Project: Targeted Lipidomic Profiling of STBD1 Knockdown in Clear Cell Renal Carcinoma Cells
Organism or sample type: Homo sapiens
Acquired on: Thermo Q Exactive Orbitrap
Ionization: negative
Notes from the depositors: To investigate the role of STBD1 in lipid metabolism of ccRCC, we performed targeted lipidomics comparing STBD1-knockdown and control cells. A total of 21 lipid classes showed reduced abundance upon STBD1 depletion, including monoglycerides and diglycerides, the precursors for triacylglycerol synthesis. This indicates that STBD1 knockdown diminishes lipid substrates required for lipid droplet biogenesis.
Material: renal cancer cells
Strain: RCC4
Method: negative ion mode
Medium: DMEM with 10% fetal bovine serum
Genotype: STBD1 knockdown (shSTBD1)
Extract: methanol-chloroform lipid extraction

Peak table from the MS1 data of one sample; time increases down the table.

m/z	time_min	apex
324.8462	0.07	3.5e5
224.9084	0.09	5.1e5
214.8796	0.15	3.0e5
205.8393	0.28	4.5e5
207.8364	0.28	4.3e5
229.9203	0.28	3.4e5
225.7981	0.42	2.3e5
215.8456	0.44	3.3e5
287.9036	0.44	1.9e5
401.8809	0.47	2.1e5
299.7764	0.50	9.2e5
300.7844	0.50	5.7e5
201.8488	0.50	3.3e5
567.8297	0.50	3.0e5
258.9007	0.52	1.9e6
201.8585	0.52	1.4e6
417.8759	0.52	1.2e6
443.8235	0.52	6.6e5
242.9056	0.52	2.9e5
358.8262	0.52	1.8e5
200.8583	0.55	5.4e6
200.8512	0.55	1.2e6
256.9062	0.55	1.9e5
222.8405	0.58	1.9e5
340.9403	0.66	6.2e5
259.9006	0.66	4.1e5
297.7334	0.71	7.4e5
319.8173	0.71	6.9e5
263.7722	0.71	3.7e5
261.7752	0.71	3.4e5
323.8113	0.71	2.3e5
212.9104	0.74	2.2e6
216.8534	0.74	6.3e5
234.8195	0.74	4.4e5
267.0736	0.76	3.2e7
243.0621	0.76	7.7e6
278.9815	0.76	7.6e5
268.0705	0.76	4.2e5
248.9604	0.79	4.9e6
335.0611	0.79	1.7e6
